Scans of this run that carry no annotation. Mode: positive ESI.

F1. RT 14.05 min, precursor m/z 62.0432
big peaks, 20-100%:
62.0433
small peaks, 0-5%:
50.6698

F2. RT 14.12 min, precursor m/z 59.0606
big peaks, 20-100%:
59.0606
small peaks, 0-5%:
54.0412 57.0533

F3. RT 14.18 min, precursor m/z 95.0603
big peaks, 20-100%:
54.0342 67.0544 68.0496 95.0604
mid-size peaks, 5-20%:
53.9978 55.0546 78.0340 93.0700

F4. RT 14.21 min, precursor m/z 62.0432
big peaks, 20-100%:
62.0432
small peaks, 0-5%:
58.8562 59.5477

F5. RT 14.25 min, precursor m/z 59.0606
big peaks, 20-100%:
59.0606
small peaks, 0-5%:
57.2656

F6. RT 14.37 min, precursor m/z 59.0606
big peaks, 20-100%:
59.0606 59.0688
mid-size peaks, 5-20%:
59.0494
small peaks, 0-5%:
58.5441

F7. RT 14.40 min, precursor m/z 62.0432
big peaks, 20-100%:
62.0369 62.0433 62.0486

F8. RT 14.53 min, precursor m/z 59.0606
big peaks, 20-100%:
59.0494 59.0606
mid-size peaks, 5-20%:
59.0688

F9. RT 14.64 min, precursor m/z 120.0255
big peaks, 20-100%:
52.0185 79.0291 93.0447

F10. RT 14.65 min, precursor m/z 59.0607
big peaks, 20-100%:
59.0606
small peaks, 0-5%:
56.1621

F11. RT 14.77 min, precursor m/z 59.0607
big peaks, 20-100%:
59.0607
small peaks, 0-5%:
55.5574 56.7989

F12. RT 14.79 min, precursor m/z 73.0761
big peaks, 20-100%:
55.0546 56.0498 73.0761
mid-size peaks, 5-20%:
53.0389 55.8801 56.0578 59.0839 59.5842
small peaks, 0-5%:
64.6454 69.1736

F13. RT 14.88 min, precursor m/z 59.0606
big peaks, 20-100%:
59.0607
small peaks, 0-5%:
54.1782

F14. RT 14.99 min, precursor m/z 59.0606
big peaks, 20-100%:
59.0494 59.0606 59.0687

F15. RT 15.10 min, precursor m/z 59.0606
big peaks, 20-100%:
59.0606
small peaks, 0-5%:
56.2653

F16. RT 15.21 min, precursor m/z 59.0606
big peaks, 20-100%:
59.0494 59.0606
mid-size peaks, 5-20%:
59.0688

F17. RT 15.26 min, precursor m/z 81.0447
big peaks, 20-100%:
54.0342 81.0449
small peaks, 0-5%:
53.0389 79.0542

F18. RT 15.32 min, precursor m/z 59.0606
big peaks, 20-100%:
59.0607
small peaks, 0-5%:
51.2397 56.3199

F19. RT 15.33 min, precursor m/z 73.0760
big peaks, 20-100%:
55.0546 56.0498 73.0760
mid-size peaks, 5-20%:
50.9217 57.7817

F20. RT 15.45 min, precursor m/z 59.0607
big peaks, 20-100%:
59.0606
mid-size peaks, 5-20%:
59.0495 59.0688

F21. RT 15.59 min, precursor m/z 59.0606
big peaks, 20-100%:
59.0606
small peaks, 0-5%:
51.9092 56.7594

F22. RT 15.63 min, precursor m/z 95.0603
big peaks, 20-100%:
54.0342 68.0497 95.0604
mid-size peaks, 5-20%:
53.9978

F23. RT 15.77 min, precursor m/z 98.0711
big peaks, 20-100%:
98.0713
mid-size peaks, 5-20%:
56.0373 56.0497 57.0450 70.0652 71.0603 81.0448
small peaks, 0-5%:
56.9424 71.0682 90.9484

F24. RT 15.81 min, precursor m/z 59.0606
big peaks, 20-100%:
59.0493 59.0606 59.0688

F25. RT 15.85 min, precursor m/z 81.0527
big peaks, 20-100%:
54.0342 81.0527
small peaks, 0-5%:
79.0541

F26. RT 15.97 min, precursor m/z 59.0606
big peaks, 20-100%:
59.0606
small peaks, 0-5%:
56.6511

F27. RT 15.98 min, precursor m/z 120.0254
big peaks, 20-100%:
61.0444 66.0343 79.0291 93.0447 102.0913

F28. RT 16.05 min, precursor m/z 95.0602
big peaks, 20-100%:
54.0342 68.0495 95.0603
mid-size peaks, 5-20%:
53.9977 67.0543

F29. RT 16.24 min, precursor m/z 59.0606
big peaks, 20-100%:
59.0606
small peaks, 0-5%:
53.5810

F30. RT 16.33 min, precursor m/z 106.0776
big peaks, 20-100%:
91.0541
mid-size peaks, 5-20%:
64.9274 106.0779
small peaks, 0-5%:
81.0850 82.9283

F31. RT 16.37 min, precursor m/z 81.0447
big peaks, 20-100%:
54.0342 81.0449
small peaks, 0-5%:
53.0389 79.0541

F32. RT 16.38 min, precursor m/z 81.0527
big peaks, 20-100%:
54.0342 81.0528
small peaks, 0-5%:
53.0389 79.0543

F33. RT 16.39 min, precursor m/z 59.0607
big peaks, 20-100%:
59.0606
small peaks, 0-5%:
53.8953 56.4893

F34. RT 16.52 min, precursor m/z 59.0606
big peaks, 20-100%:
59.0494 59.0606 59.0687

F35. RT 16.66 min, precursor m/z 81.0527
big peaks, 20-100%:
54.0342 81.0527
small peaks, 0-5%:
79.0543

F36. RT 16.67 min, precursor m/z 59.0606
big peaks, 20-100%:
59.0606
small peaks, 0-5%:
50.4927 53.4118

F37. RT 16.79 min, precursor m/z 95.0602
big peaks, 20-100%:
53.9977 54.0342 95.0604
mid-size peaks, 5-20%:
59.9249 67.0543 68.0497

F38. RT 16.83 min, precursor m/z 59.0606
big peaks, 20-100%:
59.0606
small peaks, 0-5%:
54.4977

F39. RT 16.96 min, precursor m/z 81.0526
big peaks, 20-100%:
54.0342 81.0527
small peaks, 0-5%:
79.0542

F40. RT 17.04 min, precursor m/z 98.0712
big peaks, 20-100%:
57.0450 98.0713
mid-size peaks, 5-20%:
56.0498 70.0652 81.0447
small peaks, 0-5%:
52.0079 54.0343 54.9694 72.9376

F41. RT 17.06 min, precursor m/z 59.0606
big peaks, 20-100%:
59.0606
small peaks, 0-5%:
50.8502 51.7486 54.1659 54.2268 57.0529

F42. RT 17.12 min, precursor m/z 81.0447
big peaks, 20-100%:
54.0342 81.0449
small peaks, 0-5%:
53.0387 79.0541

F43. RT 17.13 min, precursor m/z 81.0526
big peaks, 20-100%:
54.0342 81.0528
small peaks, 0-5%:
53.0389 79.0542

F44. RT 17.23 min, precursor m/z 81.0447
big peaks, 20-100%:
54.0342 79.0541
mid-size peaks, 5-20%:
53.0389

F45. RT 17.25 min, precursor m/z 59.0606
big peaks, 20-100%:
59.0606
small peaks, 0-5%:
55.9235 57.3405

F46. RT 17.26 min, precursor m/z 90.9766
big peaks, 20-100%:
57.9352 59.9305 88.0042 89.0021
mid-size peaks, 5-20%:
65.0389 74.9373

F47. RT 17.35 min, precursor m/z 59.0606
big peaks, 20-100%:
59.0606
small peaks, 0-5%:
55.0840 55.8713

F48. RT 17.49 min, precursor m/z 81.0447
big peaks, 20-100%:
54.0342 81.0449
small peaks, 0-5%:
79.0543

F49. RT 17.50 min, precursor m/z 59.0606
big peaks, 20-100%:
59.0494 59.0606 59.0687

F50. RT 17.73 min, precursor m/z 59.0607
big peaks, 20-100%:
59.0494 59.0606
mid-size peaks, 5-20%:
59.0687

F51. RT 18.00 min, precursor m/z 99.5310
big peaks, 20-100%:
55.0546 57.9351 72.0807 83.0855

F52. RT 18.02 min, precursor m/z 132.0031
big peaks, 20-100%:
62.9292 88.0042 89.0018 97.0095 98.0072 115.9640 121.9660
mid-size peaks, 5-20%:
78.9985 100.0242 106.0148 109.0277 116.9722 117.9594 118.0340

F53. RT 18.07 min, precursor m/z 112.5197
big peaks, 20-100%:
70.9419 70.9579 71.9293 71.9403 88.9523 89.0019 98.0072 99.0059
mid-size peaks, 5-20%:
70.0288 72.9371 88.9684 90.0006 106.9630 107.0125

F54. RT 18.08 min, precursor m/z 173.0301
big peaks, 20-100%:
122.0192 150.0142
mid-size peaks, 5-20%:
99.0032 131.9297 132.0035 149.9405 149.9797
small peaks, 0-5%:
90.9032 100.1121 125.9609 128.9508 146.9612 148.9767 173.0303

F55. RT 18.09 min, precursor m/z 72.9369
big peaks, 20-100%:
55.0546
mid-size peaks, 5-20%:
72.9372
small peaks, 0-5%:
53.0389

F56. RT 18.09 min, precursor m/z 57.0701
big peaks, 20-100%:
53.0025

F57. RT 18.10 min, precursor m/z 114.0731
big peaks, 20-100%:
72.9371 90.9477
mid-size peaks, 5-20%:
108.9583
small peaks, 0-5%:
91.0573

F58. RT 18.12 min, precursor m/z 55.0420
big peaks, 20-100%:
53.0026 53.0389 55.0420
small peaks, 0-5%:
51.0233

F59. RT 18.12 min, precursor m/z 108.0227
big peaks, 20-100%:
85.0068 94.0121
mid-size peaks, 5-20%:
81.0447 106.0302
small peaks, 0-5%:
68.9429 76.0010 80.0496

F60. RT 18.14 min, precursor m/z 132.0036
big peaks, 20-100%:
72.9371 90.9032 90.9476 97.0094 99.0032 113.9637 122.0192
mid-size peaks, 5-20%:
88.0042 89.0018 98.0072 108.9138 108.9582 115.9639
small peaks, 0-5%:
86.0962

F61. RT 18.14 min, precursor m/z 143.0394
big peaks, 20-100%:
120.0235
mid-size peaks, 5-20%:
55.9347 56.9425 72.9371 73.9375 88.0231 90.9477 91.9481 97.0076 113.9639 114.9658 118.9674 119.9680 132.9767

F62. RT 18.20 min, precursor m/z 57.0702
big peaks, 20-100%:
53.0025

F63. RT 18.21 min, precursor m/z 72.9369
big peaks, 20-100%:
55.0546
mid-size peaks, 5-20%:
72.9372
small peaks, 0-5%:
53.0389

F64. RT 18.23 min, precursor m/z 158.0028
big peaks, 20-100%:
97.0076 106.9919 125.0026
mid-size peaks, 5-20%:
74.9376 111.9685 115.9642 116.9605 129.9793 134.9711
small peaks, 0-5%:
78.9970 112.1120 116.9682 133.9740 148.0187

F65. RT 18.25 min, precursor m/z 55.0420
big peaks, 20-100%:
53.0026 53.0389 55.0420
small peaks, 0-5%:
51.0233

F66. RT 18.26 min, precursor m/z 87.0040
big peaks, 20-100%:
72.9371 87.0040
mid-size peaks, 5-20%:
55.9347 69.0700
small peaks, 0-5%:
69.0335 70.0651 73.9375 82.9504 85.0068

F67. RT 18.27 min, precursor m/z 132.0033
big peaks, 20-100%:
72.9371 90.9476 113.9636 122.0192
mid-size peaks, 5-20%:
88.0041 90.9031 97.0091 99.0032 108.9582
small peaks, 0-5%:
86.0963 89.0020 98.0072

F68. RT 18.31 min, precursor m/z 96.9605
big peaks, 20-100%:
55.9347
mid-size peaks, 5-20%:
69.0336 85.0069 86.0062
small peaks, 0-5%:
55.0545 56.0498 69.0702 88.9523 94.0122 95.0118

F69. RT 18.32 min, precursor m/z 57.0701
big peaks, 20-100%:
53.0025

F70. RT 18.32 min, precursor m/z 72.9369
big peaks, 20-100%:
55.0545
mid-size peaks, 5-20%:
72.9371
small peaks, 0-5%:
53.0390 55.9347

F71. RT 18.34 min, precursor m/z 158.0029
big peaks, 20-100%:
97.0075 106.9920 125.0025
mid-size peaks, 5-20%:
111.9686 115.9642 116.9616 129.9787 134.9714
small peaks, 0-5%:
74.9375 78.9969 112.1119 132.9691 133.9744 148.0182

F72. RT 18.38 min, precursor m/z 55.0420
big peaks, 20-100%:
53.0025 53.0389 55.0420
small peaks, 0-5%:
51.0233

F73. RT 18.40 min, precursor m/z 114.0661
big peaks, 20-100%:
72.9371 90.9476
mid-size peaks, 5-20%:
108.9582 114.0661
small peaks, 0-5%:
91.0573

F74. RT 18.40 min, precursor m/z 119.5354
big peaks, 20-100%:
59.9304 78.9306 91.0541 96.9413 97.0076
mid-size peaks, 5-20%:
77.9332 78.9967 90.9477 92.0575 94.9433 102.0128 114.9520 114.9708
small peaks, 0-5%:
56.0255

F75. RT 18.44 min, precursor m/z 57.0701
big peaks, 20-100%:
53.0025

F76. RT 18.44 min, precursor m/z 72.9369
big peaks, 20-100%:
55.0545
mid-size peaks, 5-20%:
72.9371
small peaks, 0-5%:
53.0389 55.9347

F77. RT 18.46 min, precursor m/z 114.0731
big peaks, 20-100%:
72.9371 90.9476
mid-size peaks, 5-20%:
108.9582
small peaks, 0-5%:
91.0574

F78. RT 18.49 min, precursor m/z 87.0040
big peaks, 20-100%:
72.9371 87.0040
mid-size peaks, 5-20%:
55.9347 69.0700
small peaks, 0-5%:
59.0494 70.0651

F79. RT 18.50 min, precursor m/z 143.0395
big peaks, 20-100%:
97.0076 120.0236
mid-size peaks, 5-20%:
72.9372 79.0178 88.0231 90.9477 114.9659 132.9761
small peaks, 0-5%:
56.9425 73.9375 102.0129 113.9637 118.9678 119.9679

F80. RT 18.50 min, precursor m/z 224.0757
big peaks, 20-100%:
116.9661 139.9823 156.9975 197.0289 199.0445 200.9729 201.0601
mid-size peaks, 5-20%:
142.9819 155.9746 159.0128 177.9565 182.0293 185.0282 224.0758

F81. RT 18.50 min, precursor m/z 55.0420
big peaks, 20-100%:
53.0025 53.0389 55.0420
small peaks, 0-5%:
51.0233

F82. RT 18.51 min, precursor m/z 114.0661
big peaks, 20-100%:
72.9371 90.9476
mid-size peaks, 5-20%:
108.9582 114.0662
small peaks, 0-5%:
91.0572

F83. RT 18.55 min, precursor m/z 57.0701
big peaks, 20-100%:
53.0025

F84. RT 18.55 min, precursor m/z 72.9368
big peaks, 20-100%:
55.0545
mid-size peaks, 5-20%:
72.9371
small peaks, 0-5%:
53.0390 55.9347

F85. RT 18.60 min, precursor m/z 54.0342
big peaks, 20-100%:
54.0342
mid-size peaks, 5-20%:
52.0186

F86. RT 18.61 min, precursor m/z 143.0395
big peaks, 20-100%:
97.0076 120.0235
mid-size peaks, 5-20%:
72.9371 90.9475 114.9657 132.9762
small peaks, 0-5%:
56.9424 73.9374 79.0178 88.0230 102.0129 113.9634 117.9657 118.9673

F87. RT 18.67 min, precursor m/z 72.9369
big peaks, 20-100%:
55.0545
mid-size peaks, 5-20%:
72.9371
small peaks, 0-5%:
53.0389 55.9347

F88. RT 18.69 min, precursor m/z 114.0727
big peaks, 20-100%:
72.9371 90.9476
mid-size peaks, 5-20%:
108.9582
small peaks, 0-5%:
86.0712 91.0573

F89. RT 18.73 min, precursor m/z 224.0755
big peaks, 20-100%:
116.9657 139.9821 156.9974 159.0134 197.0292 199.0442 201.0598
mid-size peaks, 5-20%:
142.9817 155.9750 177.9564 182.0284 185.0300 200.9720 224.0753

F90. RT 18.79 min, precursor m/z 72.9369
big peaks, 20-100%:
55.0545
mid-size peaks, 5-20%:
53.0389 72.9371

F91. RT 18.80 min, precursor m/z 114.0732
big peaks, 20-100%:
72.9371 90.9476
mid-size peaks, 5-20%:
108.9583
small peaks, 0-5%:
86.0712 91.0572

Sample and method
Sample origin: Homo sapiens
Treatment: nonsmokers
Material: urine
Method: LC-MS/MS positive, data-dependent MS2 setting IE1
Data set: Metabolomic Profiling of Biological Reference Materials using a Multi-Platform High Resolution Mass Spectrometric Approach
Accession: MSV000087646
